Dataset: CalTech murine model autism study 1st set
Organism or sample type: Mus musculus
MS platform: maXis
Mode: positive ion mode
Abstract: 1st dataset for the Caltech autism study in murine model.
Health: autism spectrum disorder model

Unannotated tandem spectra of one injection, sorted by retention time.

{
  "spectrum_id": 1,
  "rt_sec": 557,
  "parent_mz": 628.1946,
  "mass_to_charge": [355.0700,371.0988,223.0604,299.0632,285.0087,356.0731,372.0977,226.0415,357.0665,297.0792,373.1010,281.0500,300.0603,225.0504,269.9771,446.1171,360.0221,625.3940,227.0274,299.3332,372.0598,210.0833,366.0675,594.1508,607.3862,457.8012,150.0407,188.9558,267.9998,293.1383,625.0208,221.0794,283.0294,188.8547,184.8862,341.0257],
  "i": [1.00,0.80,0.75,0.69,0.37,0.36,0.35,0.34,0.21,0.21,0.19,0.18,0.17,0.16,0.13,0.13,0.12,0.11,0.11,0.10,0.10,0.09,0.09,0.09,0.09,0.09,0.09,0.08,0.08,0.08,0.08,0.08,0.08,0.08,0.07,0.07]
}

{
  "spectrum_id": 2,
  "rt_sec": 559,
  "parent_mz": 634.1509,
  "mass_to_charge": [634.1486,373.0980,631.3467,602.6426,588.4492,123.9441,631.1757,631.3923,266.9984,301.0556,224.0696,291.8333,371.1035,317.8535,513.1346,534.8254,359.1822,286.0085,373.4232,87.0401,185.0704,357.0725,217.9044,448.0628,337.1324,356.0713,420.7826,134.9800,632.2418,349.9259,386.7348,446.1391,505.1612,609.0114,264.8603,478.7401],
  "i": [1.00,0.22,0.16,0.14,0.11,0.11,0.11,0.10,0.09,0.09,0.09,0.09,0.09,0.09,0.09,0.09,0.08,0.08,0.08,0.08,0.07,0.07,0.07,0.07,0.06,0.06,0.06,0.06,0.06,0.06,0.06,0.06,0.06,0.06,0.05,0.05]
}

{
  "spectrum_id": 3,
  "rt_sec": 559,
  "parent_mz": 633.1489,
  "mass_to_charge": [633.1486,371.1017,300.0723,225.0655,297.0862,357.0763,286.0070,235.0961,144.0766,262.0677,373.0923,358.9984,231.9800,299.0836,301.0281,374.7442,508.3625,207.0371,333.9944,288.0105,175.0344,223.0694,209.0105,225.0432,270.9750,631.4064,266.0156,448.1185,380.9939,228.0214,293.1713,138.0076,630.4412,267.9150,268.9731,303.0635],
  "i": [1.00,0.38,0.24,0.21,0.18,0.18,0.17,0.17,0.16,0.16,0.16,0.15,0.13,0.13,0.13,0.13,0.13,0.12,0.12,0.12,0.11,0.11,0.11,0.11,0.11,0.11,0.10,0.10,0.10,0.09,0.09,0.09,0.09,0.08,0.08,0.08]
}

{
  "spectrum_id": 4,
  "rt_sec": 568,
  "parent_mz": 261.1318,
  "mass_to_charge": [261.1289,187.0294,150.9373,238.1254,176.0866,80.9447,185.0341,220.1718,240.8721,193.0207,237.1828],
  "i": [1.00,0.14,0.12,0.11,0.10,0.09,0.07,0.07,0.06,0.05,0.05]
}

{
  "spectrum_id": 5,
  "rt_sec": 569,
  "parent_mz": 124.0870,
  "mass_to_charge": [124.0882,83.0583,115.9543,102.9546],
  "i": [1.00,0.07,0.05,0.03]
}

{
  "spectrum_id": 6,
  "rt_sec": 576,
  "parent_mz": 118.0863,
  "mass_to_charge": [118.0865,98.9514],
  "i": [1.00,0.09]
}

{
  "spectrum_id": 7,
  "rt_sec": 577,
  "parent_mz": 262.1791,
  "mass_to_charge": [262.1816,203.0604,135.0012,165.0877,247.9958,205.8861,80.9457,92.9699,118.9398,220.1359,245.1553,259.1961,93.9763],
  "i": [1.00,0.61,0.56,0.52,0.52,0.46,0.44,0.39,0.39,0.28,0.28,0.28,0.26]
}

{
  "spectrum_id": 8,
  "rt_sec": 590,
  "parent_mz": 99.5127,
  "mass_to_charge": [97.0094,79.0005,74.9399,98.0030],
  "i": [1.00,0.38,0.30,0.30]
}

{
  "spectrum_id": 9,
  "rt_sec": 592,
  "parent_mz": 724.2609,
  "mass_to_charge": [683.2347,724.2537,184.0748,684.2422,685.2336,669.2166,720.5946,433.1307,668.2083,359.0436,684.1495,494.5058,101.0725,621.3162,361.2728,190.8993,439.0211,328.2277,623.3339,364.2545,415.1133,368.0681,550.1896,219.1003,228.9546,471.3329,613.1546,705.2397,263.0606,721.4857,357.0510,686.2323,215.0403,299.1606,573.1266,577.0010],
  "i": [1.00,0.57,0.57,0.47,0.33,0.13,0.12,0.12,0.11,0.11,0.11,0.10,0.09,0.09,0.09,0.08,0.08,0.08,0.08,0.08,0.08,0.07,0.07,0.07,0.07,0.07,0.07,0.07,0.06,0.06,0.06,0.06,0.06,0.05,0.05,0.05]
}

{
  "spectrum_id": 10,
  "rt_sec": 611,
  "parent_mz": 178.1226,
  "mass_to_charge": [178.1262,119.0486,135.9265,171.9439,103.0370,154.9363,135.8940],
  "i": [1.00,0.25,0.19,0.13,0.10,0.09,0.06]
}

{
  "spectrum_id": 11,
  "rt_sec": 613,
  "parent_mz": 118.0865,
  "mass_to_charge": [118.0876,76.9351],
  "i": [1.00,0.19]
}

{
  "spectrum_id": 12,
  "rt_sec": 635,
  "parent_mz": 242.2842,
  "mass_to_charge": [242.2871,226.1895,177.9815,235.9203,141.1254,123.0390],
  "i": [1.00,0.15,0.08,0.07,0.07,0.06]
}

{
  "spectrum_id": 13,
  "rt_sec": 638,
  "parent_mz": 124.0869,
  "mass_to_charge": [124.0866,116.9725],
  "i": [1.00,0.02]
}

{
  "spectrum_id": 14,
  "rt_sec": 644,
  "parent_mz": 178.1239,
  "mass_to_charge": [178.1228,119.0495,128.9518,91.0576,153.9293,132.9655,172.9477],
  "i": [1.00,0.20,0.07,0.07,0.05,0.05,0.05]
}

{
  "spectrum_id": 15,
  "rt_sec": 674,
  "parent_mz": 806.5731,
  "mass_to_charge": [184.0736,806.5699,185.0778,124.9997],
  "i": [1.00,0.24,0.04,0.04]
}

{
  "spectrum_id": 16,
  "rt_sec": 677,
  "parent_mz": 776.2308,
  "mass_to_charge": [355.0696,371.1003,356.0726,429.0912,299.0648,285.0088,223.0631,225.0429,445.1182,359.0272,372.1033,281.0514,300.0606,357.0700,446.1213,776.2278,430.0877,297.0797,772.5168,184.0718,167.0555,373.0948,266.9989,341.0201,286.0101,360.0265,283.0220,729.4969,268.9766,361.0294,298.0821,239.0950,268.0010,226.0377,283.0436,431.0901],
  "i": [1.00,0.88,0.50,0.47,0.46,0.43,0.43,0.39,0.37,0.25,0.22,0.21,0.18,0.18,0.18,0.17,0.17,0.16,0.16,0.16,0.14,0.13,0.13,0.13,0.11,0.11,0.10,0.10,0.09,0.09,0.09,0.09,0.08,0.08,0.08,0.08]
}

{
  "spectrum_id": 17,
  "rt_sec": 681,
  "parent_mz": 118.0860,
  "mass_to_charge": [118.0865,76.9320],
  "i": [1.00,0.15]
}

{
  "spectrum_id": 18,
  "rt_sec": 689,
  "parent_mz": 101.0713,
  "mass_to_charge": [101.0712,98.0074],
  "i": [1.00,0.12]
}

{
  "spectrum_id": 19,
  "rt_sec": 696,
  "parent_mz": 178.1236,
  "mass_to_charge": [178.1250,119.0492,153.9392,97.0751,138.1042,91.0534],
  "i": [1.00,0.10,0.10,0.06,0.05,0.04]
}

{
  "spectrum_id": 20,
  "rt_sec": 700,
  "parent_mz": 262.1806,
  "mass_to_charge": [262.1822,107.0706,125.0385,136.0979,193.9657,251.9108,123.1185,192.0996,164.1055,162.0361,215.8873,240.8719,177.8720,189.0246],
  "i": [1.00,0.09,0.08,0.08,0.08,0.06,0.06,0.06,0.05,0.05,0.05,0.05,0.04,0.03]
}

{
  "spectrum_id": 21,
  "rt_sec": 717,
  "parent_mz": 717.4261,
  "mass_to_charge": [497.2816,717.4209,498.2859,575.5178,441.2160,151.1108,379.1840,420.2689,313.2722,575.3804,193.1603,303.2639,273.1388,87.0434,498.2315,115.1151,465.1683,82.9454,156.0115,357.0608,500.4560,308.2997,539.0201,194.1614,497.1851,218.0089,573.9915,685.2446,253.0589,203.1250,634.9877,184.0669,273.1820,346.9942,365.1771,386.8936],
  "i": [1.00,0.75,0.27,0.11,0.09,0.08,0.07,0.07,0.07,0.07,0.06,0.06,0.06,0.05,0.05,0.05,0.05,0.05,0.05,0.05,0.05,0.04,0.04,0.04,0.04,0.04,0.04,0.04,0.04,0.04,0.04,0.04,0.04,0.04,0.04,0.04]
}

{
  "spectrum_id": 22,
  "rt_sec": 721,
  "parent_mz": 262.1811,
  "mass_to_charge": [262.1818,161.0491,210.8868,116.9763,115.9607,190.0900,260.1486,219.9945,189.0907,219.1180,220.7519,135.0018],
  "i": [1.00,0.11,0.10,0.08,0.07,0.07,0.07,0.06,0.06,0.06,0.05,0.05]
}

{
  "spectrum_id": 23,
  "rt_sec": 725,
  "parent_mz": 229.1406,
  "mass_to_charge": [229.1404,163.9674,211.1282,168.0746,182.9748,186.9905,131.0630,126.9732,210.1311,198.0761,211.1712,205.9930,147.9564,148.0896,187.1206],
  "i": [1.00,0.10,0.08,0.07,0.07,0.07,0.05,0.05,0.05,0.05,0.05,0.04,0.04,0.04,0.03]
}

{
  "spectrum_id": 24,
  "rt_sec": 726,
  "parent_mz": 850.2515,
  "mass_to_charge": [355.0693,371.1006,299.0611,445.1181,356.0704,359.0291,285.0121,357.0726,223.0625,850.2469,372.0984,225.0423,297.0821,373.0901,266.9995,808.0020,815.2244,429.0862,446.1219,816.2098,281.0487,431.0829,167.0558,447.1149,341.0176,286.0136,505.1057,361.0310,224.0638,300.0615,430.0935,415.0445,301.0570,817.2189,149.0461,374.0945],
  "i": [1.00,0.91,0.65,0.47,0.44,0.42,0.35,0.34,0.28,0.28,0.27,0.25,0.22,0.21,0.20,0.19,0.17,0.16,0.15,0.15,0.15,0.12,0.12,0.11,0.11,0.10,0.10,0.09,0.09,0.09,0.09,0.08,0.08,0.08,0.07,0.07]
}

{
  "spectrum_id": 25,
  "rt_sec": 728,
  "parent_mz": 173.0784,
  "mass_to_charge": [173.0778,87.0464,130.0597,155.0702,154.1091],
  "i": [1.00,0.12,0.11,0.08,0.07]
}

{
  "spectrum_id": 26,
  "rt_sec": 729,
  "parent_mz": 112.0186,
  "mass_to_charge": [97.0099,106.0156,88.0051,100.0125,98.0113,110.0099,89.0028,109.0217,84.0818],
  "i": [1.00,0.64,0.32,0.29,0.26,0.24,0.12,0.10,0.09]
}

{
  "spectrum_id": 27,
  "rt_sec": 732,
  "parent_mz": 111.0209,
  "mass_to_charge": [97.0098,106.0161,88.0031,109.0212,97.9990,100.0108,83.9973,92.9053],
  "i": [1.00,0.48,0.22,0.22,0.15,0.14,0.11,0.09]
}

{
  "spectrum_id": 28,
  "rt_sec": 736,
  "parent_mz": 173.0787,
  "mass_to_charge": [173.0796,132.1048,129.1148,154.8084],
  "i": [1.00,0.13,0.09,0.05]
}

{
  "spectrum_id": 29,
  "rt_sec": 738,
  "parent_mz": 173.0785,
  "mass_to_charge": [173.0794,128.0211,85.0755,154.9655,131.9303,87.0423,83.0848],
  "i": [1.00,0.08,0.07,0.07,0.07,0.06,0.05]
}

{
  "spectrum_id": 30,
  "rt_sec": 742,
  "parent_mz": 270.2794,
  "mass_to_charge": [183.0578,205.0880,229.1402,137.0459,195.0679,212.2113,254.1379,85.0931,193.1237,184.8909,268.2622,268.1538],
  "i": [1.00,0.89,0.86,0.83,0.67,0.64,0.58,0.56,0.50,0.44,0.39,0.31]
}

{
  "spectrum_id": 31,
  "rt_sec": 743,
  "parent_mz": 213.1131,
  "mass_to_charge": [130.0865,213.1108,195.0822,176.0398,97.1028,83.0831,171.1560,112.1135,170.1841,153.0558],
  "i": [1.00,0.36,0.13,0.11,0.11,0.09,0.08,0.06,0.06,0.04]
}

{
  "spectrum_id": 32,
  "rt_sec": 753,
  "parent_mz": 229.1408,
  "mass_to_charge": [229.1406,163.9647,80.9503,95.0832,146.9493,83.0864,104.9297,129.9707,212.1247,189.0909],
  "i": [1.00,0.25,0.12,0.12,0.11,0.10,0.08,0.08,0.07,0.04]
}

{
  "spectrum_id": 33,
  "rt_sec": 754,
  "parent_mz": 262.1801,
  "mass_to_charge": [262.1817,238.8757,245.1534,220.1707,164.0698,220.8481,146.0802,187.1059,221.1248,244.1213,228.8972,219.9783,244.0880,155.9342],
  "i": [1.00,0.08,0.08,0.07,0.07,0.07,0.06,0.06,0.06,0.06,0.06,0.06,0.04,0.04]
}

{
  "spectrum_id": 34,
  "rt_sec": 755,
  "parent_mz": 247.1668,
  "mass_to_charge": [124.0882,247.1696,125.0893,80.9518,181.9805,163.9619,148.0891,199.9903,202.8924,172.9944,155.0538,172.8289],
  "i": [1.00,0.50,0.29,0.26,0.09,0.08,0.07,0.07,0.07,0.04,0.04,0.04]
}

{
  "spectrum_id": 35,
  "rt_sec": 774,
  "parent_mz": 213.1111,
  "mass_to_charge": [213.1089,130.0853,122.0828,131.0265,131.0896,171.1938,194.9363,195.1295,172.0699,197.7909,170.1925,96.9193],
  "i": [1.00,0.80,0.10,0.09,0.09,0.08,0.08,0.07,0.06,0.06,0.06,0.05]
}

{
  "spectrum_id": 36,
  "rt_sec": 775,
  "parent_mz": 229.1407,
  "mass_to_charge": [229.1422,186.9850,163.9740,184.9087,170.0331,211.1244,184.8638,212.1134,181.9718,188.9803,153.0431,174.9033],
  "i": [1.00,0.14,0.11,0.09,0.06,0.06,0.06,0.06,0.05,0.05,0.04,0.04]
}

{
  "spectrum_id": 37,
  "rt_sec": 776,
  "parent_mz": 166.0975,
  "mass_to_charge": [166.1014,125.0814,148.0834,83.0591,124.0889,126.0877,147.0963],
  "i": [1.00,0.37,0.28,0.24,0.23,0.13,0.08]
}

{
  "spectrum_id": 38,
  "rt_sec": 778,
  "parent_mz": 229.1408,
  "mass_to_charge": [229.1414,160.9541,124.0896,149.0711,91.9835,129.9649,153.1221,171.1008,186.9755,142.9810,188.9782,119.9744,163.9649],
  "i": [1.00,0.14,0.11,0.11,0.10,0.10,0.09,0.09,0.08,0.08,0.07,0.06,0.06]
}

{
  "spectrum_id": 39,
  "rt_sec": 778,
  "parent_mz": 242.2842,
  "mass_to_charge": [242.2863,184.8886,80.9486,184.2120,172.0914,118.9772,82.9454,85.0995,192.9890,221.0078,141.0923,179.9805,211.9972,98.1063,233.0332,228.8951,90.9747,172.9737],
  "i": [1.00,0.16,0.13,0.11,0.10,0.10,0.09,0.09,0.09,0.09,0.09,0.08,0.08,0.07,0.07,0.07,0.07,0.05]
}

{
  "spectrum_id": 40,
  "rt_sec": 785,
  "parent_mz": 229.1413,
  "mass_to_charge": [229.1433,149.0669,148.0905,145.9511,187.1185,211.1133,190.1326,145.9283,119.9725,190.9604,201.0128,207.0202,163.9665,162.9960,155.0608,184.8878],
  "i": [1.00,0.17,0.16,0.13,0.12,0.12,0.09,0.09,0.08,0.08,0.08,0.07,0.07,0.06,0.05,0.05]
}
